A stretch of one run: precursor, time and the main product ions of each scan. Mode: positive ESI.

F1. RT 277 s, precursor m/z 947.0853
strong (>30%): 232.9800 290.9330 348.8974 406.8848 464.9180 522.9691 580.9167 639.0342 696.8615 754.9256 888.9781 928.8047
medium (5-30%): 483.1467 523.9648 599.0362 772.9125 831.0910 929.7004

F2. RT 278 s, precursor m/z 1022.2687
strong (>30%): 1005.0195 1006.1002
medium (5-30%): 233.0631 291.0398 338.2029 349.0314 383.9995 407.0573 464.9381 522.9805 580.8780 638.9295 696.9244 754.9831 1019.5632
weak (<5%): 230.8644 406.4380 812.9396

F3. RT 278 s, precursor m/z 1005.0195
strong (>30%): 232.9724 290.8804 348.9978 406.9474 464.9452 523.0234 581.0370 639.0220 696.9742 754.9899 946.9397 987.1392
medium (5-30%): 408.1606 541.3641 581.9295 696.3130 814.1143 830.9293

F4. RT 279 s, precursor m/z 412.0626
strong (>30%): 227.0455 394.9092
medium (5-30%): 228.0945 366.1357 394.2429 395.9906
weak (<5%): 165.0261 367.1521 393.1395 410.1198

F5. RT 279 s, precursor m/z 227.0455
strong (>30%): 133.1004 164.9997
medium (5-30%): 89.0626 121.0530 139.0432 166.0553 209.0432
weak (<5%): 133.9975 147.0776 163.0058 183.0166 210.0882

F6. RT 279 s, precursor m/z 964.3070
strong (>30%): 947.0922 948.0273
medium (5-30%): 232.9941 290.9373 348.9326 406.9274 464.8631 522.9608 580.8366 638.8608 946.4810 961.6182
weak (<5%): 230.9807 466.0367 483.0909 697.0964 755.0627 889.2144

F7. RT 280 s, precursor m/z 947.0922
strong (>30%): 233.0033 290.9691 348.8246 406.7953 464.9296 522.9765 639.0880 657.0453 888.9460
medium (5-30%): 349.9254 367.0173 407.9759 465.9918 580.5541 581.1989 697.1552 754.6722 928.8858

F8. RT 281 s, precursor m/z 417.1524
strong (>30%): 195.0028 397.0041 399.1220 415.1700
medium (5-30%): 89.1160 133.0542 177.0892 210.0444 233.0641 291.2069 311.1397 357.2101 359.1283 378.9560 380.9907 386.3797 398.0291 400.0858

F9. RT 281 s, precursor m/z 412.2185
strong (>30%): 226.9907 394.9846
medium (5-30%): 228.0658 366.1740 394.3531 395.8869
weak (<5%): 165.0877 367.2972 392.3134 393.2686 410.0997

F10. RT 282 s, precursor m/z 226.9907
strong (>30%): 133.0735 165.0142
medium (5-30%): 89.0117 121.0528 139.0248 165.9779 209.0298
weak (<5%): 134.0197 147.0039 163.0729 183.0952 190.9794 210.0729

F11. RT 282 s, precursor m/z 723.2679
strong (>30%): 687.3423 705.2054
medium (5-30%): 207.1359 225.1282 493.2133 511.2510 545.1958 563.1695 581.1514 647.4256 664.2051 665.2552 669.3765 686.7277 688.2507 706.2838 714.8590 721.2739

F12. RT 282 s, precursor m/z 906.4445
strong (>30%): 889.0333 890.0422
medium (5-30%): 233.0212 290.9644 348.9499 406.8010 464.8872 522.8704 580.9241
weak (<5%): 425.1205 483.1151 524.0978 541.1557 638.9357 696.7954 831.0441 895.4999 896.4722

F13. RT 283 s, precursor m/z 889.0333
strong (>30%): 232.9538 290.9838 348.8815 407.0162 425.0672 464.8948 523.0346 580.9996 639.0553
medium (5-30%): 367.0323 523.7961 541.1010 599.0536 657.1130 696.8244 754.8766 831.6295 870.8848

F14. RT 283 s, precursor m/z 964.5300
strong (>30%): 947.0945 948.0183
medium (5-30%): 233.0215 290.9658 348.9078 406.8787 464.8434 522.9528 581.0190 638.9234 697.0346 946.4700
weak (<5%): 350.0042 425.0878 465.8930 524.0600 889.0923 929.0613

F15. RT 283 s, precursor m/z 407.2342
strong (>30%): 360.1154
medium (5-30%): 361.1610
weak (<5%): 195.1011 349.0231 362.2414 387.1436 389.1180 391.1261 405.0467

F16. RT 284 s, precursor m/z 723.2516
strong (>30%): 687.2508 705.2040
medium (5-30%): 207.0497 225.1222 493.2936 545.1777 563.1999 581.2422 631.2675 647.3137 664.1928 665.1922 669.2532 688.3030 703.3320 706.2759 714.7107 721.3083

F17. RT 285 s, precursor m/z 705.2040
strong (>30%): 687.2905
medium (5-30%): 199.0265 225.2143 431.0120 493.2848 497.2989 530.9880 545.2678 549.3758 563.1923 567.2314 613.2825 669.3325 685.0930 688.2548 703.2361
weak (<5%): 521.1393 647.4122

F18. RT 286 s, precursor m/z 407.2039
strong (>30%): 360.1853
medium (5-30%): 361.1795
weak (<5%): 362.2227 389.0316 391.2015 405.0942

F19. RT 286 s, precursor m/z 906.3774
strong (>30%): 888.9770 890.0099
medium (5-30%): 232.9826 291.0157 348.9231 406.8207 464.8449 523.0444 580.9080 639.0902
weak (<5%): 408.0442 425.2334 465.9673 482.9810 540.9956 886.6518 895.4130 904.0007

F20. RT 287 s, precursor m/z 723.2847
strong (>30%): 687.1920 705.2336
medium (5-30%): 207.1506 225.1162 493.1670 499.3052 511.1751 545.2529 563.1631 581.2167 629.3654 631.1607 647.2502 664.2006 665.1638 669.2950 688.2532 706.1754

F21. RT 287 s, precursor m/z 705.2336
strong (>30%): 687.1657
medium (5-30%): 493.1459 511.1879 521.4378 545.1962 549.2808 563.2961 669.3045 688.2343 703.3462
weak (<5%): 261.1567 307.2495 395.1583 425.0994 531.1106 567.4431 613.3292 636.3552

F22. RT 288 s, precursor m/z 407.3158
strong (>30%): 360.0778
medium (5-30%): 361.1882
weak (<5%): 362.2625 389.1120 391.2005

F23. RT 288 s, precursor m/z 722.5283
strong (>30%): 687.1677 705.2508
medium (5-30%): 207.1022 225.1302 338.2565 383.9403 493.2138 511.2579 545.1420 563.2687 581.3262 617.3291 663.3779 664.2979 665.3560 669.2221 703.2712 704.3401

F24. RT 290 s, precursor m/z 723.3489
strong (>30%): 687.2823 705.2459
medium (5-30%): 207.1029 225.0120 385.1714 493.3445 511.1459 545.2206 563.1096 581.2631 647.3426 664.2833 665.2153 669.3824 688.3918 703.2159 706.2653 721.2451

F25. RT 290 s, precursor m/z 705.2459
strong (>30%): 687.2664
medium (5-30%): 345.2080 493.2000 511.3087 531.2206 545.2368 549.0993 563.1647 567.2193 647.3542 669.2164 686.4280 688.3779 703.3243
weak (<5%): 476.9955 495.1892 521.2975 581.1251

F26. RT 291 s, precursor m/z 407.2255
strong (>30%): 360.1779
medium (5-30%): 361.2031
weak (<5%): 362.2477 405.1751

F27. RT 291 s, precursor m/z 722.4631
strong (>30%): 383.9601 687.2493 705.2154
medium (5-30%): 225.0116 338.1449 493.2162 511.1153 545.2186 563.3359 581.3046 630.0767 646.2216 663.3445 664.2271 669.2540 703.2645 704.2499 720.2026

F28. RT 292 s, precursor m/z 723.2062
strong (>30%): 687.2838 705.1998
medium (5-30%): 207.1461 225.0928 338.2444 384.1676 385.1000 493.2735 511.1591 545.2252 563.1350 581.2236 631.1538 664.2628 665.2491 669.2781 688.2849 706.2303

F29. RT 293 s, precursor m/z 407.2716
strong (>30%): 360.0861
medium (5-30%): 361.1956
weak (<5%): 362.2559

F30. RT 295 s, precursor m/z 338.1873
strong (>30%): 303.1535 321.1614
medium (5-30%): 212.1847 226.1379 240.0790 254.1060 268.1443 304.1496 322.1826
weak (<5%): 109.0745 135.1237 149.0986 163.1864 177.1125 184.1575 198.2326 205.1214 282.2317

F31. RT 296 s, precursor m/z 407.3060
strong (>30%): 360.1979
medium (5-30%): 361.2008
weak (<5%): 362.2193 405.0547

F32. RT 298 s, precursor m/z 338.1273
strong (>30%): 303.1424 321.1269
medium (5-30%): 212.1726 226.1278 240.1805 254.1514 268.1345 282.1115 304.2372 322.1689
weak (<5%): 96.9984 135.1322 149.1211 163.1228 170.1684 177.1505 184.0903 198.0895

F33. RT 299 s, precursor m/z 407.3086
strong (>30%): 360.1662
medium (5-30%): 361.1043
weak (<5%): 362.1605 389.2310 405.1702

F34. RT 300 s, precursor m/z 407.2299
strong (>30%): 360.1658
medium (5-30%): 361.2255
weak (<5%): 239.1112 362.1581 389.0894 405.0131

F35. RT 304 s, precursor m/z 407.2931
strong (>30%): 360.1968
medium (5-30%): 361.1846
weak (<5%): 239.0543 362.1189 389.1183 405.2127

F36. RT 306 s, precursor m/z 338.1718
strong (>30%): 303.1890 321.2100
medium (5-30%): 198.1272 212.1022 226.0469 240.1506 254.1065 268.1336 282.1003 301.1605 304.2629 319.0706 322.1667
weak (<5%): 135.1027 149.0374 163.1191 184.1910 320.3305

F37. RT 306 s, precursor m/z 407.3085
strong (>30%): 360.1928
medium (5-30%): 361.2377
weak (<5%): 362.2878

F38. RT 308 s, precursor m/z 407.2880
strong (>30%): 360.1359
medium (5-30%): 361.1795
weak (<5%): 221.1559 266.0110 362.2004 389.0134

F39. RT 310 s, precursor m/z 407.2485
strong (>30%): 360.2129
medium (5-30%): 361.1913 362.1689
weak (<5%): 221.0880 249.1998 250.1569 266.1086 405.0780

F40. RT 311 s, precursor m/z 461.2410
strong (>30%): 284.2053 441.1190 441.9923 443.1943 459.1581
medium (5-30%): 165.0277 239.1925 249.0920 283.2353 307.0996 321.1403 401.0332 403.0628 423.2289 425.1671 426.3108 444.1911 445.0513

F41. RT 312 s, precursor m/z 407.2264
strong (>30%): 360.1733
medium (5-30%): 221.0783 250.1266 266.0880 361.2081 362.1840
weak (<5%): 220.1559 222.1345 249.1174 294.0216 405.0628

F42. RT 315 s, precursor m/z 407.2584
strong (>30%): 360.1059
medium (5-30%): 220.1064 221.0674 249.1254 250.1074 266.0319 361.2530 362.1843
weak (<5%): 222.1165 248.0686 293.9799 334.1912

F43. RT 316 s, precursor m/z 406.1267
strong (>30%): 360.1734
medium (5-30%): 361.0662
weak (<5%): 404.1674

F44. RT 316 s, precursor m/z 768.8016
strong (>30%): 338.1713 383.9535
medium (5-30%): 384.9615
weak (<5%): 336.1492 339.3082 408.0706 409.0316 732.2392 733.2208 748.2874 749.3772 750.3088 751.1714 766.3288

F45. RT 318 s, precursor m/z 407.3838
strong (>30%): 360.1493
medium (5-30%): 220.0755 221.0858 249.1183 250.0969 265.9766 361.2517 362.1644
weak (<5%): 222.0409 248.0515 294.0026 334.1364

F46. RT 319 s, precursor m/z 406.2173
strong (>30%): 360.0737
medium (5-30%): 361.2328
weak (<5%): 362.2692

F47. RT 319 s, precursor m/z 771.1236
strong (>30%): 243.9152 338.2383 383.9904 385.1085
medium (5-30%): 173.1593 228.0454 339.2368 385.9839
weak (<5%): 163.1626 175.1351 181.1599 209.1145 226.0970 227.1529 401.9382 487.1367 628.8849 769.3705

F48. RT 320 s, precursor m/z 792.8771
strong (>30%): 406.2016
medium (5-30%): 407.2877 408.1027
weak (<5%): 250.0985 266.1241 362.2620 790.3575

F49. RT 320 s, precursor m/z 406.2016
strong (>30%): 360.1964
medium (5-30%): 361.2070
weak (<5%): 362.1792

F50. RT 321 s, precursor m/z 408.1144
strong (>30%): 360.0942 406.1339
medium (5-30%): 220.1010 221.1028 222.1068 249.0624 250.1194 266.0053 361.2541 362.1943
weak (<5%): 248.1514 251.0932 267.1394 294.0239 334.0929 363.2235

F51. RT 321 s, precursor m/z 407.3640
strong (>30%): 250.0676 360.1864
medium (5-30%): 220.2395 221.0756 222.0527 249.0975 266.0619 361.2763 362.1525
weak (<5%): 248.0391 294.0648 334.1124

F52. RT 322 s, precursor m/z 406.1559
strong (>30%): 360.1360
medium (5-30%): 361.2461 406.1528
weak (<5%): 362.2589 404.2691

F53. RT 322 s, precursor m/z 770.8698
strong (>30%): 338.1618 384.0573 385.0800
medium (5-30%): 228.1204 243.8835 339.1714
weak (<5%): 163.1254 173.0967 191.1053 209.1021 226.1317 227.1835 340.3050 386.1064 487.1906 595.0103 628.7667 768.5823

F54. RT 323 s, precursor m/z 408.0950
strong (>30%): 360.2137 406.1299
medium (5-30%): 220.1005 221.0588 222.1024 249.1754 250.0211 266.0623 361.1868 362.1283
weak (<5%): 248.1854 251.0843 267.0547 294.0045 334.1762 363.1859

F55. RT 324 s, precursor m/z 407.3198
strong (>30%): 360.1367
medium (5-30%): 221.0519 249.1252 250.0683 265.9991 361.2322 362.1941
weak (<5%): 220.0499 222.1709 247.9944 293.9633 334.1998

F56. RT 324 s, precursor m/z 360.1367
strong (>30%): 239.1364 249.9849 255.2531 344.9999

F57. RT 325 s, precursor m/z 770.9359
strong (>30%): 338.2684 384.0277 385.0842
medium (5-30%): 228.0189 243.9413 339.2307 386.0022
weak (<5%): 163.0752 173.1851 175.1147 209.1210 226.1477 402.0805 487.1620 595.0798 611.3331 628.7719 751.3279

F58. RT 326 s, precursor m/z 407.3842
strong (>30%): 360.2116
medium (5-30%): 221.0342 222.0628 249.1046 250.0211 266.0925 361.1598 362.1154
weak (<5%): 248.2212 294.0682 334.3483 389.2154 405.1039

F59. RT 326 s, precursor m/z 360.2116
strong (>30%): 219.9602 250.1785 312.9756 318.7435

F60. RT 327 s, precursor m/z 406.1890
strong (>30%): 360.1747
medium (5-30%): 361.2598
weak (<5%): 362.1605 404.1720

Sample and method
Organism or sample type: Natronocalculus amylovorans
Acquired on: LTQ XL
Sample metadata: setting: hypersaline lake isolate; material: archaeal biomass lipid extract
Data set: Lipidome of archaea From Hypersaline Lakes2
Keywords: amylolytic natronoarchaea, sulfur-respiring haloarchaea, hypersaline lakes, lipids, archaea
